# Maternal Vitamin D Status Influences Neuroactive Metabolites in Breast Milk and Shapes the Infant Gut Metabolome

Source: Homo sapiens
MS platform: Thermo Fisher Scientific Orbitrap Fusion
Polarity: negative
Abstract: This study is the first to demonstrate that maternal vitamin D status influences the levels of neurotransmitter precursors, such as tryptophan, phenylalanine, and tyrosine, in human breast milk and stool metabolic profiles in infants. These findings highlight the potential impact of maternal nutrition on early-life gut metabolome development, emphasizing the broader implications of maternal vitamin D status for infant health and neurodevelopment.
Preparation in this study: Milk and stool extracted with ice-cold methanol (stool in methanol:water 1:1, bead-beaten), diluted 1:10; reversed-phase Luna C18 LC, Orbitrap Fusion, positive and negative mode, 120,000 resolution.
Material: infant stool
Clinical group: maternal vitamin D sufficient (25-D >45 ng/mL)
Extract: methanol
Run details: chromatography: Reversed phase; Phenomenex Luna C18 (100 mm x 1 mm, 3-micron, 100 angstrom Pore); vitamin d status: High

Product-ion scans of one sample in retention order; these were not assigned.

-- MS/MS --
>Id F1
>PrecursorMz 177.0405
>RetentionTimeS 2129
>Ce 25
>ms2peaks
(51.1379 56) (51.3167 59) (54.6703 61) (54.7318 58) (59.1262 63)
(73.2406 57) (86.2422 67) (106.2952 64) (143.4138 60) (150.9332 100)
(150.9392 100)

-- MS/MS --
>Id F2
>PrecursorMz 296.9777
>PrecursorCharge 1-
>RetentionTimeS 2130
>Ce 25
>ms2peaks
(130.9924 4) (180.9892 5) (202.0788 100) (202.1013 10) (202.1135 4)
(202.8869 2) (230.9861 6) (296.9782 5)

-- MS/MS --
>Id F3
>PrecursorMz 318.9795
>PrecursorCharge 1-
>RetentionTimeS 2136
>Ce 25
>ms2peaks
(118.9923 40) (168.9893 100) (202.0788 14) (318.9798 66)

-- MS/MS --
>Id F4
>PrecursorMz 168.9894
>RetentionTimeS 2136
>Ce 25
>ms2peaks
(51.0720 3) (111.1087 2) (141.1558 3) (168.9893 100)

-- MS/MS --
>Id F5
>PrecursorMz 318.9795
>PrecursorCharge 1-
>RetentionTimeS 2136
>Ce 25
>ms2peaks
(118.9923 39) (168.9893 100) (169.9927 5) (202.0788 25) (202.0958 3)
(202.1012 3) (318.9797 60)

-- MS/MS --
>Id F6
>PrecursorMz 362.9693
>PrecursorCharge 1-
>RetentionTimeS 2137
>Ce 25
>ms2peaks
(118.9923 28) (168.9893 100) (202.0788 46) (202.0959 6) (202.1011 5)
(202.1074 2) (202.1141 3) (318.9797 82) (319.9828 4)

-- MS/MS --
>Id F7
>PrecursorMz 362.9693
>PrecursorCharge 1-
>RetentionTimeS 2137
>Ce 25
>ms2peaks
(118.9923 35) (168.9893 100) (169.9927 5) (202.0788 76) (202.1010 8)
(202.1078 4) (202.1133 3) (318.9798 98) (319.9830 11)

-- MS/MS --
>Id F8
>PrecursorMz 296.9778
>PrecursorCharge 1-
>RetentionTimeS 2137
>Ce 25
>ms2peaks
(130.9927 3) (150.9395 2) (180.9894 7) (202.0383 3) (202.0504 7)
(202.0788 100) (202.1012 11) (202.1079 4) (202.1130 2) (230.9863 12)
(296.9783 7)

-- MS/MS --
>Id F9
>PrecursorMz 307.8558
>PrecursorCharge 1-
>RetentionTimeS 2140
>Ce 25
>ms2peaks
(202.0788 100) (202.1013 9) (202.1073 5) (202.1135 3) (202.8860 2)
(217.8607 6) (235.8710 2)

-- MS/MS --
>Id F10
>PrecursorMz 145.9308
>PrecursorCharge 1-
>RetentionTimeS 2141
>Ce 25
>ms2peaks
(58.9586 100) (59.0134 100) (76.1074 33) (102.9485 97) (114.1333 34)
(130.1233 40)

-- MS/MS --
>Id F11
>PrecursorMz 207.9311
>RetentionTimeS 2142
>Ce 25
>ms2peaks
(101.9407 6) (117.9354 3) (118.9928 4) (145.9306 4) (162.9830 6)
(178.2117 2) (179.9358 2) (202.0504 8) (202.0788 100) (202.1011 10)
(202.8888 3)

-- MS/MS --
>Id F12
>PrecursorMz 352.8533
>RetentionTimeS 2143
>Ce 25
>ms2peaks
(102.9485 4) (146.9384 5) (174.8786 2) (190.9287 2) (201.0709 2)
(202.0386 3) (202.0430 4) (202.0501 9) (202.0788 100) (202.1011 10)
(202.1077 3) (202.1135 3) (202.8874 3) (218.8685 2)

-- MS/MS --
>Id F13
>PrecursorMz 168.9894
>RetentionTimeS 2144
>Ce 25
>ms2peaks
(57.3607 3) (62.4078 2) (66.0512 2) (78.7475 2) (85.8323 3)
(123.7580 2) (143.4436 3) (168.9893 100)

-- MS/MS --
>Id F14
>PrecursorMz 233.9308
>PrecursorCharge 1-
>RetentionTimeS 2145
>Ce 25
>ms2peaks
(99.9454 6) (143.9352 7) (150.9352 3) (202.0499 7) (202.0788 100)
(202.1011 9) (202.1147 3) (202.8885 3)

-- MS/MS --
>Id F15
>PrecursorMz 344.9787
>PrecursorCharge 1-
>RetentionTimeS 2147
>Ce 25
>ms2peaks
(202.0505 7) (202.0788 100) (202.1012 10) (202.1137 3)

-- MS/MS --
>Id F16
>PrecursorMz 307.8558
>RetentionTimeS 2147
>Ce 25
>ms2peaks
(101.9409 2) (145.9307 4) (173.8706 4) (189.8656 5) (202.0382 3)
(202.0788 100) (202.1012 10) (202.8880 2) (217.8607 10) (235.8714 5)
(263.8656 2)

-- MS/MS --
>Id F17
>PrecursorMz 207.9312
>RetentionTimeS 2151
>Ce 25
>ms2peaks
(87.9250 2) (101.9407 7) (117.9356 5) (145.9306 6) (162.9828 6)
(179.9362 3) (202.0443 6) (202.0500 4) (202.0788 100) (202.1011 9)
(202.1074 6) (202.8870 3)

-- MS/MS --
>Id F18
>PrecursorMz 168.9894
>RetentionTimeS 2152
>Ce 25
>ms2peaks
(87.0393 2) (105.9039 2) (119.1292 2) (168.9893 100)

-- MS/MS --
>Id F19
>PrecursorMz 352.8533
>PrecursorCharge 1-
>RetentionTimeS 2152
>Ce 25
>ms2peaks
(102.9485 8) (130.8886 2) (146.9385 11) (150.9407 2) (174.8786 7)
(190.9285 3) (202.0788 100) (202.1012 10) (202.1073 4) (202.1139 3)
(218.8687 6) (262.8589 3)

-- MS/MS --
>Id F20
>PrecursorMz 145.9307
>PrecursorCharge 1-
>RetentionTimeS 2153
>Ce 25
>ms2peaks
(63.0592 29) (65.0533 34) (72.9456 28) (83.0499 67) (87.0085 52)
(101.0605 100) (127.9290 27) (132.1446 33)

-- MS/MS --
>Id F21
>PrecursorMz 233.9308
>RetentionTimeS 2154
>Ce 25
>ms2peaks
(99.9453 11) (100.9531 2) (143.9353 12) (201.0715 2) (202.0505 7)
(202.0788 100) (202.1011 10) (202.8880 3)

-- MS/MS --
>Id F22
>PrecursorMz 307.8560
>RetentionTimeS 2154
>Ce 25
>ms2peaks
(101.9406 4) (145.9306 4) (173.8709 9) (189.8660 3) (202.0383 4)
(202.0425 2) (202.0500 8) (202.0788 100) (202.1012 11) (202.1074 4)
(202.1135 4) (202.8891 3) (217.8607 15) (263.8663 3)

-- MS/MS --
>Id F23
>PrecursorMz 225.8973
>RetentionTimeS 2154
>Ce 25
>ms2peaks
(91.9118 10) (135.9018 17) (150.9395 3) (202.0504 9) (202.0788 100)
(202.1010 10) (202.1078 3) (202.1133 4)

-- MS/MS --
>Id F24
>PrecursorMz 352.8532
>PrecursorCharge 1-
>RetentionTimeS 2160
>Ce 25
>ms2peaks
(102.9485 10) (118.9433 3) (146.9385 14) (174.8786 7) (190.9286 4)
(202.0788 100) (202.1011 11) (202.1079 5) (202.8873 2) (218.8686 5)
(236.8792 3)

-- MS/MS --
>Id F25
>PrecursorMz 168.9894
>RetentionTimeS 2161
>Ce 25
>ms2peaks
(78.0304 3) (89.9260 3) (94.9212 3) (103.8917 2) (168.9893 100)

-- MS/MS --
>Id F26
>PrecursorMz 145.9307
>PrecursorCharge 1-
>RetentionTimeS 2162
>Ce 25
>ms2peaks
(83.0500 86) (99.9009 40) (101.0604 100) (120.1573 35)

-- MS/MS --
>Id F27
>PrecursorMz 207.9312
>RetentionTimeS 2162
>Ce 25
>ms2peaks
(101.9407 14) (106.9435 3) (117.9355 6) (118.9927 5) (145.9306 8)
(150.9138 2) (150.9376 4) (162.9827 6) (179.9363 3) (202.0383 4)
(202.0788 100) (202.1012 9) (202.1136 4)

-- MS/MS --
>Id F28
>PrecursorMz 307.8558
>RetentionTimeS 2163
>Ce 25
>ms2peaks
(101.9407 4) (145.9304 5) (161.8708 3) (173.8707 6) (189.8658 7)
(191.8805 3) (202.0499 8) (202.0788 100) (202.1012 10) (202.1140 5)
(202.8887 3) (217.8607 16) (235.8713 6) (263.8659 2)

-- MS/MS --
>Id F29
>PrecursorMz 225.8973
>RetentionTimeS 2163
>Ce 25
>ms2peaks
(91.9118 12) (92.9197 2) (135.9019 18) (136.9100 2) (202.0505 7)
(202.0788 100) (202.1010 10) (202.1076 3)

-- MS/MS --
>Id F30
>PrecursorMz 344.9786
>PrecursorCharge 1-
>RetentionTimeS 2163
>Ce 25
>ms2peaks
(202.0442 5) (202.0505 6) (202.0788 100) (202.1011 11) (202.1074 4)

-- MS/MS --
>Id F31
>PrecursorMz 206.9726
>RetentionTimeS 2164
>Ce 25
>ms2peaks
(101.9407 3) (118.9928 6) (145.9306 2) (162.9827 11) (202.0445 4)
(202.0788 100) (202.1013 10) (202.8883 3) (206.9728 3)

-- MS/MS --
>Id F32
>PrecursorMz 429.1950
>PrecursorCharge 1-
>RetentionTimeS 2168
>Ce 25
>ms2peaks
(202.0501 8) (202.0788 100) (202.1012 10) (202.1143 3) (202.8871 2)
(429.1960 4)

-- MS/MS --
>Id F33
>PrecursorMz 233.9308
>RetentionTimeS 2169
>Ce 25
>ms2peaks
(99.9453 12) (100.9530 3) (143.9353 9) (202.0383 4) (202.0504 8)
(202.0788 100) (202.1011 9) (202.1076 3) (202.1135 4) (202.8877 4)

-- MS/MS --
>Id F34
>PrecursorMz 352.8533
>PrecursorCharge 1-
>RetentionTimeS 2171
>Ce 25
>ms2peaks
(74.9534 2) (102.9485 12) (118.9435 3) (130.8886 3) (146.9384 15)
(174.8785 9) (190.9284 6) (202.0434 6) (202.0788 100) (202.1010 10)
(202.1078 4) (202.1201 2) (218.8686 9) (262.8588 5)

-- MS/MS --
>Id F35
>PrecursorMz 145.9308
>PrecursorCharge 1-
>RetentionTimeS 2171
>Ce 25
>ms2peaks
(83.0498 91) (87.0085 49) (87.1014 52) (94.9970 39) (100.9460 45)
(101.0606 100)

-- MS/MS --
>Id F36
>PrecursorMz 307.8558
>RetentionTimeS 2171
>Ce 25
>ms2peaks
(101.9406 7) (145.9306 6) (173.8708 12) (189.8658 6) (202.0385 4)
(202.0429 3) (202.0503 7) (202.0788 100) (202.1011 11) (202.1074 4)
(202.1135 3) (202.8872 4) (217.8607 22) (263.8655 2)

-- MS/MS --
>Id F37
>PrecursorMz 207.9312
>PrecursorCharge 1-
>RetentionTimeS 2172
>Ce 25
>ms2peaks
(87.9251 4) (101.9406 12) (103.9198 2) (106.9434 3) (117.9356 6)
(118.9929 4) (127.8700 2) (145.9306 7) (162.9827 5) (202.0788 100)
(202.1010 9) (202.1077 4) (202.1128 3)

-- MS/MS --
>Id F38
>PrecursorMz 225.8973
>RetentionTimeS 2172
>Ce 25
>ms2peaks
(91.9118 12) (92.9197 3) (135.9017 21) (136.9097 3) (202.0387 4)
(202.0428 5) (202.0788 100) (202.1010 10) (202.1074 4) (202.8875 3)

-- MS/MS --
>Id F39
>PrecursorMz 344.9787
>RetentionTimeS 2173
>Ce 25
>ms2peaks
(201.0709 2) (202.0788 100) (202.1011 10) (202.1079 5) (202.8881 5)
(280.9838 3)

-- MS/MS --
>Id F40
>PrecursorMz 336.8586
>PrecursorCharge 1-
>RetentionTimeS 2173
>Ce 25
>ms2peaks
(102.9485 4) (146.9385 7) (190.9286 3) (202.0788 100) (202.1011 9)
(202.1078 5) (202.8874 5)

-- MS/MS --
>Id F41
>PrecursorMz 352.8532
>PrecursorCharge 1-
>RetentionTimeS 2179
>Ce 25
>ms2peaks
(74.9536 2) (102.9484 12) (118.9434 3) (130.8887 3) (146.9384 21)
(174.8786 11) (190.9284 8) (202.0788 100) (202.1011 9) (202.1077 6)
(202.1195 2) (218.8686 8) (236.8794 5) (280.8692 4)

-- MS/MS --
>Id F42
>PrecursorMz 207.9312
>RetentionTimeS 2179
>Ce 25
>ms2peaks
(73.9455 2) (87.9250 3) (101.9406 15) (117.9355 6) (118.9928 3)
(127.8701 3) (145.9306 10) (162.9828 7) (179.9362 4) (202.0442 6)
(202.0788 100) (202.1010 11) (202.1073 6) (202.8873 2)

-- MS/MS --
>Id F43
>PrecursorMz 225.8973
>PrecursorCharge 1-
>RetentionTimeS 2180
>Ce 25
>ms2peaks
(91.9118 15) (135.9018 21) (136.9096 3) (150.9354 3) (202.0435 7)
(202.0788 100) (202.1011 9) (202.1074 5)

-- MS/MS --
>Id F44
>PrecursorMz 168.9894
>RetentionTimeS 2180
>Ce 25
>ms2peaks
(58.9697 2) (150.9353 5) (150.9415 3) (168.9893 100)

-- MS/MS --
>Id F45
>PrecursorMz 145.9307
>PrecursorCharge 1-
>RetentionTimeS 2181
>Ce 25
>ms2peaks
(63.0758 35) (70.0920 27) (75.0064 43) (83.0498 100) (88.0459 30)
(101.0605 100) (113.8644 34) (139.8836 28)

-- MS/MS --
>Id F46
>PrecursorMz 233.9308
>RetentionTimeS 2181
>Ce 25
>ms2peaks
(99.9453 20) (100.9534 4) (143.9353 14) (144.9429 4) (150.9367 2)
(150.9426 2) (202.0788 100) (202.1011 10) (202.1077 4)

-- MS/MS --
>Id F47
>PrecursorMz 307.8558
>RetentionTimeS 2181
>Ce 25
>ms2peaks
(101.9406 4) (145.9306 6) (161.8707 3) (173.8707 7) (189.8656 7)
(191.8813 3) (202.0788 100) (202.1012 10) (202.1075 5) (202.8889 3)
(217.8606 16) (235.8716 6) (263.8661 3)

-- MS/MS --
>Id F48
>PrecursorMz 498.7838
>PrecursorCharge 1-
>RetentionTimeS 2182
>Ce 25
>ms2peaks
(102.9486 2) (146.9384 6) (190.9284 5) (201.0714 3) (202.0320 3)
(202.0442 4) (202.0500 6) (202.0788 100) (202.1012 8) (202.1074 4)
(218.8683 2) (262.8588 2) (352.8542 4)

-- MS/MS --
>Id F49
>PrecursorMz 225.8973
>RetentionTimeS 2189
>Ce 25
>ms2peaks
(91.9118 21) (92.9198 3) (135.9018 25) (136.9099 3) (202.0497 9)
(202.0788 100) (202.1012 11) (202.8880 4)

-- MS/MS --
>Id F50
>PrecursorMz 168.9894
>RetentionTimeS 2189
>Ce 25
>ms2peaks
(66.0670 2) (69.9687 3) (150.9391 3) (155.1874 3) (168.9894 100)

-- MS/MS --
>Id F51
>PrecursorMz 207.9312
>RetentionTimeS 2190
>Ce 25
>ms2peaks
(73.9457 4) (87.9249 4) (101.9406 16) (117.9356 8) (118.9926 5)
(125.8730 4) (127.8702 5) (145.9305 13) (162.9824 4) (202.0445 6)
(202.0788 100) (202.1012 10) (202.1074 5) (202.1192 3)

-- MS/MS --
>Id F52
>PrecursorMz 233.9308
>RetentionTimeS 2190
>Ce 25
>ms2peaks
(99.9453 15) (100.9532 2) (143.9352 15) (144.9433 4) (150.9361 3)
(202.0788 100) (202.1010 9) (202.1075 4)

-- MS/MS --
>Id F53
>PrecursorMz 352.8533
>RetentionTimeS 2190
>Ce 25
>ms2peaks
(102.9484 14) (118.9434 5) (130.8884 2) (146.9384 21) (174.8787 9)
(190.9283 7) (202.0432 4) (202.0788 100) (202.1010 11) (202.1075 4)
(218.8685 8) (236.8794 5) (280.8698 3)

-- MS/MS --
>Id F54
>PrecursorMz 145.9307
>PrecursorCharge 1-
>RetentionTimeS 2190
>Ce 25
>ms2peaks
(59.9179 36) (83.0499 77) (101.0606 100) (120.1397 36)

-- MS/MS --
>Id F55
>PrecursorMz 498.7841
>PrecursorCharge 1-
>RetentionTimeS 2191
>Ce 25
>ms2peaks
(102.9483 3) (146.9384 5) (190.9285 4) (202.0501 8) (202.0788 100)
(202.1012 12) (202.1074 4) (262.8590 2) (352.8539 3)

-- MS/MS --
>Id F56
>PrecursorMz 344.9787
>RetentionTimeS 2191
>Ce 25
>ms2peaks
(150.9378 3) (202.0442 5) (202.0503 6) (202.0788 100) (202.1010 10)
(202.1078 5) (280.9837 2)

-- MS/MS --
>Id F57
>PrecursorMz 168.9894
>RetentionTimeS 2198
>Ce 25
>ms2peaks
(63.5060 2) (76.1639 3) (84.5435 2) (89.5115 3) (93.9004 2)
(96.8968 2) (99.3890 2) (101.1870 2) (103.8100 2) (168.9894 100)

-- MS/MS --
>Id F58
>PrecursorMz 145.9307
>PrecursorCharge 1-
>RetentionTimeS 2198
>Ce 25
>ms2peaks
(58.9989 36) (62.0857 43) (80.9952 53) (83.0500 79) (101.0606 100)
(124.9503 38)

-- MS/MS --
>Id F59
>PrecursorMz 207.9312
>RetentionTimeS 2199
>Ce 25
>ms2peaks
(73.9457 3) (87.9250 3) (101.9406 17) (117.9356 8) (118.9927 4)
(127.8699 5) (145.9305 11) (150.9357 4) (162.9828 5) (179.9364 3)
(202.0788 100) (202.1011 11) (202.1075 5) (202.8869 4)

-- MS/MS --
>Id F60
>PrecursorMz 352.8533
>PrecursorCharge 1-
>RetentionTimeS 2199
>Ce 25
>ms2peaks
(102.9484 13) (118.9433 4) (130.8885 2) (146.9385 19) (174.8786 11)
(190.9284 6) (202.0433 5) (202.0788 100) (202.1011 10) (202.1079 5)
(202.8891 3) (218.8687 8) (236.8792 5) (280.8694 4)
